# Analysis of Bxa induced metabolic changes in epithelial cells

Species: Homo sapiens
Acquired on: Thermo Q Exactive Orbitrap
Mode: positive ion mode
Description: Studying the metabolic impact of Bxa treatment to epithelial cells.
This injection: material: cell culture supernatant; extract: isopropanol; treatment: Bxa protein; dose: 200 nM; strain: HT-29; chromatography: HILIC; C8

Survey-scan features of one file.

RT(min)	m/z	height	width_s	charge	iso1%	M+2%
0.45	708.512	8.1e5	1	1	47	12
0.46	145.170	3.4e5	4	1	7	-
0.59	250.988	2.3e5	8	-	-	-
0.67	250.988	3.5e5	5	-	-	-
0.88	262.180	2.7e5	60	1	19	-
0.92	272.970	3.7e5	8	1	2	-
0.93	296.046	4.3e5	7	1	5	-
0.93	486.346	2.4e5	6	1	21	5
0.96	250.988	1.9e6	8	1	2	-
1.05	355.064	2.3e6	7	1	20	5
1.13	269.035	2.9e5	6	-	-	-
1.14	196.170	2.5e5	2	-	-	-
1.14	265.003	1.3e7	6	1	3	-
1.14	241.003	3.3e6	6	1	1	-
1.14	310.062	2.5e5	6	1	5	-
1.26	250.988	2.4e5	7	-	-	-
1.33	198.185	4.5e5	34	-	-	-
1.33	196.170	3.1e5	39	-	-	-
1.45	369.352	7.0e5	5	1	30	4
1.46	684.203	3.4e5	3	1	62	39
1.47	610.185	6.9e5	3	1	57	33
1.47	663.454	2.5e6	3	1	45	11
1.47	680.481	2.4e6	3	1	47	12
1.47	708.512	3.5e5	3	1	49	11
1.48	536.166	6.0e5	3	1	43	27
1.52	654.332	9.7e6	6	1	37	8
1.52	637.306	2.0e6	5	1	36	8
1.53	72.703	2.5e5	7	-	-	-
1.53	682.364	4.1e5	7	1	40	10
1.54	198.185	2.8e5	4	-	-	-
1.58	484.255	2.7e6	4	1	27	4
1.58	556.276	2.5e5	3	1	29	5
1.58	506.239	6.2e5	4	1	28	5
1.60	269.100	2.9e5	3	1	17	5
1.61	578.260	2.2e5	4	1	30	7
1.62	446.239	5.1e5	4	1	22	3
1.62	407.016	3.3e5	3	1	12	7
1.62	442.171	2.7e5	4	1	22	3
1.63	490.265	4.8e5	4	1	25	4
1.63	614.245	2.7e5	3	1	28	6
1.64	413.217	5.3e5	3	1	22	3
1.64	502.244	4.9e5	3	1	30	4
1.64	430.244	3.5e5	3	1	20	3
1.65	534.292	2.7e5	4	1	26	6
1.66	522.239	8.5e5	3	1	24	7
1.66	449.149	5.7e5	3	1	19	3
1.66	277.128	4.5e5	3	1	12	-
1.68	388.161	2.2e5	3	1	18	-
1.69	267.172	1.7e6	3	1	12	2
1.69	211.109	2.1e5	3	1	9	-
1.74	399.251	7.2e5	3	1	20	2
1.76	338.342	4.1e6	3	1	24	2
1.77	226.180	2.1e6	3	1	14	1
1.77	228.196	1.6e6	3	1	14	-
1.77	244.191	9.0e5	3	1	14	-
1.77	209.154	4.1e5	3	1	12	-
1.77	208.170	3.5e5	3	1	12	-
1.77	408.309	2.6e5	3	1	20	-
1.77	191.143	2.4e5	3	1	11	-
1.77	173.132	2.1e5	3	1	13	-
1.77	285.095	2.9e5	3	1	16	4
1.78	387.194	7.7e5	3	1	21	2
1.80	264.995	2.6e5	2	-	-	-
1.83	265.003	5.2e7	4	1	2	-
1.83	279.019	1.8e6	4	1	4	-
1.83	310.062	1.2e6	4	1	4	-
1.83	501.990	1.1e6	3	1	4	-
1.83	237.993	6.1e5	4	1	2	-
1.83	223.977	4.1e5	4	-	-	-
1.83	282.030	3.8e5	3	1	4	-
1.83	241.004	2.5e5	4	-	-	-
1.85	249.206	3.4e5	3	1	15	-
1.86	355.064	1.1e7	5	1	22	4
1.88	233.175	2.1e5	2	1	12	-
1.89	528.181	4.5e5	2	1	25	4
1.89	550.163	2.0e5	2	1	23	-
1.90	228.196	1.5e6	2	1	14	-
1.90	235.154	4.1e5	2	1	11	-
1.90	484.191	3.5e5	2	1	23	-
1.90	244.191	2.9e5	2	1	13	-
1.90	101.060	2.8e5	2	-	-	-
1.90	293.196	2.5e5	2	1	14	-
1.90	380.338	2.2e5	2	1	17	-
1.90	438.379	2.2e5	2	1	25	-
1.90	192.102	9.0e5	2	1	10	-
1.90	183.078	8.8e5	2	1	6	-
1.90	526.432	2.9e5	2	1	31	5
1.90	482.406	2.9e5	2	1	26	-
1.90	243.088	2.5e5	1	-	-	-
1.90	570.458	2.5e5	4	1	27	-
1.94	262.180	7.7e5	10	1	17	-
1.96	214.090	1.5e6	21	-	-	-
1.98	288.290	2.8e5	11	-	-	-
1.98	552.061	2.0e5	11	-	-	-
1.99	713.067	1.2e6	12	-	-	-
1.99	719.059	2.3e5	12	1	6	29
2.00	711.070	1.0e6	12	1	11	-
2.00	715.065	9.4e5	12	1	8	57
2.00	338.051	5.9e5	12	-	-	-
2.00	340.048	4.8e5	11	-	-	-
